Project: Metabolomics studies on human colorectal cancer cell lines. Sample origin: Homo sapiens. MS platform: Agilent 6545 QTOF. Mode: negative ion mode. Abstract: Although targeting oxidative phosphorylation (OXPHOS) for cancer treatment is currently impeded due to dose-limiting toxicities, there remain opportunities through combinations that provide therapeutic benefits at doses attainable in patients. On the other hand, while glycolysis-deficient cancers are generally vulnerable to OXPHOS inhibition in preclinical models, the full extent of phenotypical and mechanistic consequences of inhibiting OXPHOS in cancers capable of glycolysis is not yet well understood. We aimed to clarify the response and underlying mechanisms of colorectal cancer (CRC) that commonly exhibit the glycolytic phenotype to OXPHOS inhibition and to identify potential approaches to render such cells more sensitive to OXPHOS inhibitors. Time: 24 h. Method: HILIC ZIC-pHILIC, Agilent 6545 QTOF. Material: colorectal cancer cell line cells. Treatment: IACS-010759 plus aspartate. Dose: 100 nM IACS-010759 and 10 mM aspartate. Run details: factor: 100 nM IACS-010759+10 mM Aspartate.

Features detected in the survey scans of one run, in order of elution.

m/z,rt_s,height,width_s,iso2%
111.001,189,2.7e3,86,-
769.498,190,1.9e3,7,-
909.547,191,8.1e3,22,-
867.528,191,7.6e3,21,-
812.542,191,7.9e3,23,-
857.516,191,7.6e3,26,-
814.557,191,7.5e3,24,-
489.300,191,5.7e3,22,-
860.574,191,4.6e3,9,-
465.327,191,4.3e3,18,-
247.453,191,4.1e3,16,-
912.565,191,4.0e3,22,-
797.535,191,3.7e3,18,-
823.558,191,3.3e3,8,-
777.548,191,3.2e3,5,-
741.522,191,2.4e3,4,-
572.429,191,2.4e3,14,-
851.551,191,2.2e3,20,-
881.517,192,4.8e3,20,-
685.461,192,3.6e3,20,-
719.484,192,3.5e3,20,-
860.533,193,8.2e3,9,-
465.303,193,7.8e3,27,-
913.576,193,4.7e3,24,-
890.592,193,4.4e3,11,-
494.992,193,3.8e3,3,-
699.977,193,3.5e3,27,-
120.053,193,3.3e3,3,-
805.502,193,3.3e3,11,-
536.283,193,3.2e3,16,-
644.434,193,2.7e3,14,-
295.002,193,2.3e3,9,-
873.543,193,2.2e3,14,-
994.933,193,2.0e3,29,-
787.560,193,5.9e3,9,-
239.157,193,4.1e3,23,-
843.561,193,3.9e3,28,-
832.505,193,2.6e3,16,-
476.290,193,2.4e3,14,-
879.595,193,1.9e3,11,-
911.561,194,7.4e3,22,-
869.556,194,6.2e3,31,-
771.516,194,4.6e3,22,-
813.546,194,4.2e3,20,-
533.412,194,3.8e3,7,-
759.506,194,3.4e3,28,-
871.567,194,3.1e3,5,-
481.326,194,3.1e3,25,-
855.501,194,3.0e3,21,-
771.553,194,2.9e3,16,-
831.501,194,2.6e3,18,-
800.544,194,2.1e3,11,-
535.282,195,8.2e3,22,-
866.551,195,6.7e3,34,-
717.466,195,3.4e3,19,-
725.358,195,2.4e3,18,-
395.265,195,2.2e3,6,-
875.555,195,2.1e3,13,-
421.225,195,6.6e3,14,-
254.220,195,6.6e3,27,-
686.469,195,3.2e3,28,-
743.370,195,3.1e3,20,-
634.610,195,2.5e3,20,-
635.490,195,2.3e3,13,-
643.431,195,2.0e3,15,-
713.992,195,2.0e3,8,-
916.599,196,7.3e3,18,-
543.465,196,4.3e3,9,-
794.948,196,4.1e3,96,-
629.230,196,3.9e3,22,-
592.375,196,3.6e3,24,-
1191.765,196,2.9e3,19,-
471.382,196,2.5e3,14,-
892.586,196,2.3e3,14,-
876.596,196,2.2e3,20,-
1007.584,196,2.0e3,7,-
726.360,196,1.9e3,7,-
717.555,197,8.2e3,5,-
496.247,197,6.7e3,33,-
844.945,197,4.0e3,99,-
591.399,197,3.4e3,5,-
571.242,197,3.0e3,22,-
609.504,197,2.8e3,14,-
803.469,197,2.3e3,11,-
1044.929,197,1.9e3,20,-
842.576,197,5.5e3,43,-
421.249,197,5.0e3,11,-
545.455,197,4.6e3,24,-
591.609,197,3.7e3,27,-
563.502,197,3.1e3,25,-
894.583,197,2.8e3,32,69
285.221,197,2.7e3,13,-
632.626,197,2.5e3,18,-
663.516,197,2.5e3,20,-
857.601,197,2.3e3,9,-
687.216,197,2.2e3,14,-
480.969,197,2.1e3,26,-
433.164,197,2.1e3,7,-
782.511,197,2.0e3,11,-
667.373,198,5.4e3,18,-
